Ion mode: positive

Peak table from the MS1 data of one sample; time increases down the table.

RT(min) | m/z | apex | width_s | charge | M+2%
5.59 | 511.189 | 9.1e0 | 4 | - | -
5.61 | 169.983 | 1.9e1 | 4 | - | -
5.63 | 111.982 | 1.5e1 | 5 | - | -
5.64 | 720.220 | 3.2e1 | 4 | - | -
5.64 | 110.021 | 1.8e1 | 10 | - | -
5.66 | 186.964 | 3.3e1 | 3 | - | -
5.67 | 100.510 | 1.6e1 | 6 | - | -
5.67 | 142.966 | 1.5e1 | 4 | - | -
5.67 | 662.212 | 7.6e0 | 4 | - | -
5.69 | 143.963 | 8.2e0 | 4 | - | -
5.70 | 741.199 | 1.9e1 | 4 | - | -
5.70 | 692.249 | 1.1e1 | 3 | - | -
5.71 | 114.974 | 1.2e1 | 3 | - | -
5.71 | 184.990 | 1.0e1 | 4 | - | -
5.72 | 112.966 | 9.5e0 | 4 | - | -
5.73 | 201.014 | 2.9e1 | 5 | - | -
5.74 | 111.987 | 2.3e1 | 12 | - | -
5.75 | 330.083 | 2.5e1 | 4 | - | -
5.75 | 149.957 | 6.3e0 | 6 | - | -
5.77 | 115.969 | 1.8e1 | 8 | - | -
5.77 | 143.969 | 1.0e1 | 3 | - | -
5.78 | 114.978 | 9.1e0 | 3 | - | -
5.78 | 112.019 | 2.7e1 | 7 | - | -
5.79 | 271.199 | 1.8e1 | 4 | - | -
5.80 | 185.989 | 2.3e1 | 6 | - | -
5.81 | 182.990 | 3.1e1 | 3 | - | -
5.82 | 580.129 | 2.4e1 | 4 | - | -
5.82 | 754.262 | 1.2e1 | 5 | - | -
5.83 | 719.224 | 1.8e1 | 4 | - | -
5.83 | 149.953 | 1.1e1 | 4 | - | -
5.84 | 155.001 | 4.5e1 | 6 | - | -
5.84 | 126.965 | 8.1e0 | 7 | - | -
5.86 | 306.022 | 1.0e1 | 4 | - | -
5.86 | 143.966 | 9.1e0 | 5 | - | -
5.86 | 165.989 | 7.7e0 | 5 | - | -
5.89 | 139.043 | 3.1e1 | 5 | - | -
5.89 | 329.991 | 3.9e1 | 4 | - | -
5.89 | 232.984 | 1.2e1 | 5 | - | -
5.90 | 145.934 | 8.1e0 | 5 | - | -
5.93 | 358.148 | 3.2e1 | 4 | - | -
5.94 | 201.016 | 2.5e1 | 3 | - | -
5.94 | 158.005 | 1.4e1 | 5 | - | -
5.94 | 143.972 | 1.2e1 | 4 | - | -
5.94 | 155.005 | 3.9e1 | 5 | - | -
5.94 | 186.966 | 3.2e1 | 5 | - | -
5.95 | 159.973 | 1.4e1 | 6 | - | -
5.96 | 687.185 | 2.3e1 | 4 | - | -
5.98 | 241.888 | 1.5e1 | 5 | - | -
5.98 | 115.965 | 1.5e1 | 7 | - | -
6.00 | 201.016 | 2.9e1 | 9 | - | -
6.00 | 100.513 | 1.6e1 | 7 | - | -
6.00 | 685.189 | 1.5e1 | 5 | - | -
6.01 | 169.980 | 1.6e1 | 6 | - | -
6.01 | 1462.064 | 1.5e1 | 3 | - | -
6.02 | 631.166 | 2.4e1 | 5 | - | -
6.03 | 700.192 | 3.2e1 | 4 | - | -
6.03 | 111.986 | 2.9e1 | 11 | - | -
6.03 | 470.123 | 8.1e0 | 4 | - | -
6.04 | 185.989 | 2.1e1 | 3 | - | -
6.04 | 143.958 | 1.3e1 | 5 | - | -
6.05 | 182.988 | 3.2e1 | 6 | - | -
6.05 | 111.523 | 1.0e1 | 5 | - | -
6.05 | 158.004 | 9.1e0 | 5 | - | -
6.06 | 142.966 | 1.2e1 | 6 | - | -
6.07 | 186.962 | 3.2e1 | 11 | - | -
6.08 | 353.099 | 1.9e1 | 3 | - | -
6.08 | 102.025 | 6.8e0 | 3 | - | -
6.09 | 112.965 | 1.3e1 | 7 | - | -
6.11 | 629.139 | 2.7e1 | 4 | - | -
6.11 | 102.093 | 2.4e1 | 6 | - | -
6.11 | 185.988 | 2.2e1 | 4 | - | -
6.11 | 690.215 | 3.6e1 | 4 | - | -
6.16 | 155.997 | 8.1e0 | 3 | - | -
6.17 | 201.017 | 3.3e1 | 2 | - | -
6.17 | 149.961 | 1.4e1 | 7 | - | -
6.18 | 102.096 | 2.8e1 | 2 | - | -
6.18 | 479.144 | 6.5e0 | 3 | - | -
6.20 | 117.964 | 9.2e0 | 9 | - | -
6.21 | 186.964 | 3.5e1 | 8 | - | -
6.22 | 823.337 | 2.0e1 | 4 | - | -
6.22 | 643.177 | 1.9e1 | 5 | - | -
6.22 | 169.980 | 2.3e1 | 4 | - | -
6.23 | 139.972 | 1.4e1 | 4 | - | -
6.23 | 143.963 | 1.1e1 | 4 | - | -
6.24 | 659.200 | 1.0e1 | 4 | - | -
6.25 | 185.989 | 2.1e1 | 4 | - | -
6.27 | 112.019 | 3.2e1 | 20 | - | -
6.27 | 102.092 | 2.3e1 | 5 | - | -
6.27 | 110.024 | 2.0e1 | 7 | - | -
6.28 | 130.972 | 4.8e1 | 39 | - | -
6.28 | 142.962 | 1.0e1 | 3 | - | -
6.29 | 179.145 | 3.7e1 | 5 | - | -
6.29 | 186.960 | 2.6e1 | 6 | - | -
6.30 | 112.958 | 9.7e0 | 4 | - | -
6.31 | 161.135 | 2.3e1 | 4 | - | -
6.32 | 100.510 | 1.6e1 | 17 | - | -
6.33 | 155.001 | 4.3e1 | 6 | - | -
6.33 | 184.001 | 9.6e0 | 4 | - | -
6.33 | 669.183 | 3.5e1 | 5 | 1 | -
6.33 | 269.085 | 1.2e1 | 3 | - | -
6.33 | 142.967 | 1.1e1 | 8 | - | -
6.34 | 111.986 | 2.4e1 | 7 | - | -
6.34 | 115.970 | 1.5e1 | 4 | - | -
6.34 | 475.129 | 1.3e1 | 4 | - | -
6.35 | 201.010 | 3.3e1 | 6 | - | -
6.35 | 114.977 | 1.1e1 | 7 | - | -
6.37 | 139.996 | 1.8e1 | 5 | - | -
6.38 | 725.183 | 6.1e0 | 5 | - | -
6.38 | 874.176 | 4.1e1 | 4 | - | -
6.38 | 186.964 | 3.8e1 | 6 | - | -
6.38 | 177.062 | 3.6e1 | 5 | - | -
6.38 | 832.168 | 1.9e1 | 5 | - | -
6.38 | 808.204 | 1.1e1 | 2 | - | -
6.39 | 810.280 | 3.3e1 | 4 | - | -
6.40 | 140.999 | 9.1e0 | 7 | - | -
6.41 | 111.522 | 1.3e1 | 6 | - | -
6.41 | 149.951 | 9.1e0 | 4 | - | -
6.44 | 419.104 | 4.2e1 | 3 | - | -
6.44 | 182.985 | 3.2e1 | 7 | - | -
6.44 | 100.509 | 1.7e1 | 3 | - | -
6.44 | 117.957 | 1.2e1 | 5 | - | -
6.45 | 143.978 | 7.1e0 | 3 | - | -
6.47 | 110.023 | 2.0e1 | 5 | - | -
6.48 | 184.990 | 8.4e0 | 8 | - | -
6.49 | 139.988 | 1.5e1 | 3 | - | -
6.49 | 117.963 | 9.1e0 | 7 | - | -
6.51 | 139.961 | 1.0e1 | 2 | - | -
6.52 | 111.525 | 1.7e1 | 3 | - | -
6.52 | 114.976 | 1.1e1 | 8 | - | -
6.52 | 100.017 | 7.1e0 | 5 | - | -
6.53 | 699.193 | 1.5e1 | 3 | - | -
6.53 | 141.000 | 8.1e0 | 4 | - | -
6.54 | 159.974 | 1.3e1 | 7 | - | -
6.55 | 112.961 | 1.6e1 | 3 | - | -
6.56 | 142.965 | 1.3e1 | 7 | - | -
6.56 | 100.512 | 1.3e1 | 2 | - | -
6.58 | 155.002 | 3.9e1 | 7 | - | -
6.60 | 315.233 | 2.1e1 | 5 | - | -
6.60 | 271.212 | 1.3e1 | 2 | - | -
6.60 | 130.013 | 6.1e0 | 5 | - | -
6.60 | 169.981 | 1.5e1 | 5 | - | -
6.61 | 111.985 | 3.0e1 | 10 | - | -
6.62 | 186.964 | 3.5e1 | 9 | - | -
6.65 | 107.076 | 8.1e0 | 4 | - | -
6.66 | 110.021 | 3.0e1 | 26 | - | -
6.66 | 100.512 | 2.2e1 | 6 | - | -
6.66 | 127.972 | 6.1e0 | 4 | - | -
6.69 | 102.094 | 3.2e1 | 21 | - | -
6.69 | 139.986 | 2.0e1 | 3 | - | -
6.69 | 208.951 | 7.1e0 | 5 | - | -
6.70 | 113.017 | 8.1e0 | 5 | - | -
6.71 | 158.007 | 8.1e0 | 3 | - | -
6.71 | 142.970 | 1.4e1 | 7 | - | -
6.71 | 114.976 | 1.1e1 | 3 | - | -
6.72 | 115.969 | 2.2e1 | 16 | - | -
6.75 | 143.966 | 1.3e1 | 8 | - | -
6.75 | 557.163 | 1.2e1 | 4 | - | -
6.75 | 126.970 | 7.1e0 | 5 | - | -
6.76 | 115.966 | 1.7e1 | 4 | - | -
6.77 | 130.970 | 4.7e1 | 19 | - | -
6.78 | 111.985 | 3.0e1 | 6 | - | -
6.79 | 130.014 | 6.1e0 | 5 | - | -
6.81 | 102.094 | 3.3e1 | 45 | - | -
6.82 | 201.014 | 3.6e1 | 15 | - | -
6.82 | 100.511 | 1.5e1 | 10 | - | -
6.82 | 112.967 | 9.1e0 | 5 | - | -
6.83 | 143.960 | 9.6e0 | 4 | - | -
6.84 | 182.990 | 3.6e1 | 4 | - | -
6.84 | 112.019 | 3.5e1 | 35 | - | -
6.86 | 111.523 | 1.4e1 | 10 | - | -
6.88 | 115.969 | 2.1e1 | 19 | - | -
6.88 | 185.988 | 2.0e1 | 9 | - | -
6.90 | 111.983 | 2.0e1 | 6 | - | -
6.90 | 156.963 | 8.1e0 | 10 | - | -
6.91 | 186.963 | 4.3e1 | 22 | - | -
6.91 | 143.964 | 1.2e1 | 3 | - | -
6.93 | 117.967 | 6.1e0 | 4 | - | -
6.93 | 169.984 | 1.5e1 | 5 | - | -
6.93 | 285.170 | 1.2e1 | 4 | - | -
6.94 | 112.961 | 9.1e0 | 5 | - | -
6.95 | 114.969 | 1.0e1 | 5 | - | -
6.96 | 599.316 | 4.2e1 | 7 | - | -
6.96 | 117.944 | 1.1e1 | 4 | - | -
6.96 | 100.018 | 6.1e0 | 4 | - | -
6.98 | 497.145 | 4.4e1 | 4 | - | -
6.98 | 125.978 | 6.1e0 | 9 | - | -
6.98 | 631.146 | 6.1e0 | 6 | - | -
6.99 | 142.968 | 1.0e1 | 8 | - | -
7.01 | 158.004 | 1.1e1 | 4 | - | -
7.02 | 169.981 | 1.5e1 | 8 | - | -
7.02 | 149.961 | 1.2e1 | 5 | - | -
7.03 | 140.992 | 8.6e0 | 4 | - | -
7.04 | 111.987 | 1.9e1 | 4 | - | -
7.04 | 426.036 | 1.0e1 | 5 | - | -
7.06 | 201.013 | 3.6e1 | 8 | - | -
7.07 | 158.009 | 1.0e1 | 3 | - | -
7.08 | 186.962 | 3.4e1 | 6 | - | -
7.08 | 100.012 | 9.1e0 | 4 | - | -
7.08 | 117.962 | 9.1e0 | 3 | - | -
7.09 | 182.989 | 3.6e1 | 16 | - | -
